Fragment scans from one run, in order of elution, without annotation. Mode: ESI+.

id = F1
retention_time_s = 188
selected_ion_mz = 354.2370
#mass/charge Intensity
109.100 17.14
114.058 18.21
119.083 16.43
155.072 16.43
164.026 17.50
166.099 16.43
176.087 16.79
179.147 17.50
181.051 16.79
195.169 19.28
200.080 17.50
240.139 21.43
244.077 21.07
278.140 18.57
279.197 28.93
280.005 21.43
297.058 17.85
301.157 19.64
307.111 20.71
309.028 17.85
320.138 16.79
322.195 17.50
329.165 16.79
335.223 26.07
352.058 17.14
352.133 37.87
352.214 95.73
354.235 100.00

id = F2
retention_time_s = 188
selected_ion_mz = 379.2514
#mass/charge Intensity
105.075 7.04
135.117 8.91
137.048 8.33
167.071 17.68
191.073 7.32
201.067 7.47
208.036 7.47
214.077 7.32
219.114 7.76
223.170 7.91
237.084 9.05
242.181 8.48
250.161 7.91
258.055 10.20
294.102 7.61
298.724 13.80
301.097 11.06
304.289 7.18
308.233 17.96
313.173 9.77
314.191 7.32
320.711 7.32
321.134 8.77
328.732 7.47
346.758 7.76
362.155 7.18
369.089 8.48
377.230 100.00

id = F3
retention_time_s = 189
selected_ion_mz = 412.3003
#mass/charge Intensity
105.077 5.90
121.069 6.13
124.038 6.93
133.026 5.90
163.117 6.82
199.060 6.48
209.130 6.01
216.128 6.93
231.087 6.13
236.144 6.48
238.155 10.17
241.093 7.05
265.132 6.36
269.122 7.40
272.137 9.36
308.235 13.99
314.700 6.01
315.077 6.01
333.119 6.36
333.202 11.33
342.220 29.25
342.701 7.98
343.221 13.87
344.222 6.24
369.770 6.01
410.145 8.33
410.200 6.13
412.294 100.00

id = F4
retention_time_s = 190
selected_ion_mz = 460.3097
#mass/charge Intensity
60.970 12.23
105.071 12.23
131.094 19.43
138.130 11.79
157.120 11.57
176.109 17.69
185.122 12.88
191.035 12.23
193.120 11.79
206.995 11.57
207.181 10.92
208.053 11.35
274.182 41.92
292.223 12.66
308.102 17.47
311.096 11.57
315.081 12.23
315.201 11.57
329.688 11.35
341.671 12.23
372.227 11.35
372.753 11.13
400.212 12.88
415.157 21.18
418.252 19.87
441.255 11.35
442.199 12.01
460.305 100.00

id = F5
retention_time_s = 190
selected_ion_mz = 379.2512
#mass/charge Intensity
105.069 25.00
145.101 27.07
151.140 17.70
157.108 16.32
159.117 16.66
170.012 18.74
172.115 18.40
185.027 19.43
185.100 17.70
198.092 15.97
213.018 20.14
224.131 18.40
238.156 16.66
265.167 21.17
267.076 16.66
281.108 18.04
285.142 17.70
292.099 21.17
305.172 17.01
308.232 29.84
309.210 19.09
333.086 17.01
337.242 16.32
361.162 20.14
362.206 18.74
377.149 27.41
377.226 100.00
377.729 23.60

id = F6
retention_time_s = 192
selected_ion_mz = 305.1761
#mass/charge Intensity
132.078 55.05
133.103 32.28
134.098 33.53
135.086 33.53
150.097 29.75
156.092 37.35
156.983 41.15
157.100 36.08
161.084 36.08
167.018 35.43
171.111 33.53
181.107 33.53
191.079 29.75
195.082 31.00
199.080 37.96
212.096 39.25
234.112 83.51
235.146 31.00
245.105 44.95
249.120 35.43
261.087 51.25
275.169 34.18
275.221 32.90
286.176 31.00
289.182 39.86
290.931 41.15
302.142 31.00
303.156 100.00

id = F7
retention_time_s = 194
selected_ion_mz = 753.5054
#mass/charge Intensity
184.057 57.15
264.139 75.01
288.986 58.30
308.168 59.51
309.144 71.40
325.081 60.71
329.100 59.51
330.209 71.40
336.137 59.51
388.208 57.15
395.237 58.30
419.141 57.15
431.223 63.07
445.252 100.00
448.155 60.71
474.242 65.48
494.229 85.70
527.199 57.15
533.844 55.95
582.276 57.15
592.238 61.92
603.198 70.25
611.219 57.15
640.391 63.07
654.038 57.15
654.186 67.84
681.192 57.15
705.370 94.03

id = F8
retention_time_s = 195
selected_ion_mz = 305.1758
#mass/charge Intensity
105.069 81.63
109.098 47.96
113.922 41.82
121.065 43.85
134.094 42.85
138.065 44.89
143.106 47.96
172.031 43.85
175.030 51.00
181.992 43.85
190.088 60.19
193.054 56.11
195.119 42.85
199.153 43.85
209.053 59.19
209.073 53.04
218.096 47.96
229.137 53.04
234.180 44.89
245.288 44.89
252.075 57.11
255.041 51.00
261.085 100.00
277.183 43.85
290.171 42.85
300.160 42.85
303.161 53.04
303.235 42.85

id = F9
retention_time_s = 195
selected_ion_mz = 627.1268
#mass/charge Intensity
164.114 8.50
203.072 7.45
223.153 10.59
250.046 15.30
251.056 7.84
254.142 6.80
276.200 8.23
317.144 7.19
344.118 7.58
349.103 14.64
349.195 9.94
402.128 12.29
404.149 27.05
405.157 10.33
438.112 57.52
439.113 18.04
440.108 15.69
441.116 12.42
454.269 6.93
466.845 8.23
470.183 8.89
506.747 6.93
554.232 6.80
567.094 8.23
567.250 7.19
578.178 7.32
593.163 8.63
627.120 100.00

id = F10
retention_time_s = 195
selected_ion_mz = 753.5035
#mass/charge Intensity
106.073 8.00
168.062 8.31
191.046 7.54
202.078 7.54
207.861 7.54
210.084 7.39
232.102 7.07
243.913 8.00
257.130 8.15
312.065 7.39
345.023 8.46
351.130 11.23
366.168 8.00
390.194 7.39
413.224 8.31
439.231 7.85
443.247 7.23
547.689 8.62
580.784 7.54
632.200 8.31
651.212 8.00
653.311 7.23
664.465 9.54
667.217 8.00
715.271 7.54
735.226 15.38
751.416 9.23
753.497 100.00

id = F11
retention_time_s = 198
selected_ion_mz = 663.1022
#mass/charge Intensity
74.010 9.46
165.130 10.62
180.015 10.62
185.809 11.00
241.079 10.42
257.128 16.80
321.202 11.77
332.061 9.84
379.246 28.56
380.072 12.55
380.248 9.65
381.220 14.87
393.214 10.62
395.206 10.04
438.111 100.00
439.058 12.94
439.113 18.33
440.114 11.20
441.107 24.33
475.663 12.35
480.165 10.42
511.225 9.84
551.245 9.84
569.082 15.44
627.113 29.93
629.116 11.00
648.367 9.84
663.096 62.16

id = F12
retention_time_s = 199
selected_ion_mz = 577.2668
#mass/charge Intensity
115.060 10.74
135.045 13.56
135.085 9.16
137.062 9.51
153.058 16.37
167.089 9.86
212.014 9.86
219.166 10.74
248.096 25.88
261.914 9.51
274.116 9.86
276.192 9.16
310.246 8.98
344.161 8.98
354.163 10.39
368.203 8.98
402.265 10.21
407.257 10.03
429.254 8.98
446.234 9.33
452.080 19.54
456.932 9.86
462.268 10.74
543.242 9.16
559.104 9.51
563.276 9.33
575.309 9.68
577.268 100.00

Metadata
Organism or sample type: Cyanobacteria
Acquired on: maXis
Study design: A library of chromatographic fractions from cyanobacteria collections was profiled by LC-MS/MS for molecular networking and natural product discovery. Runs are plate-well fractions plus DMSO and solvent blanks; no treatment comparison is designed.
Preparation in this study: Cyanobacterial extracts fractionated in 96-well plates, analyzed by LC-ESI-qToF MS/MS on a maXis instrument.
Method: LC-ESI-qToF MS/MS, maXis
Dataset: Cyanobacteria
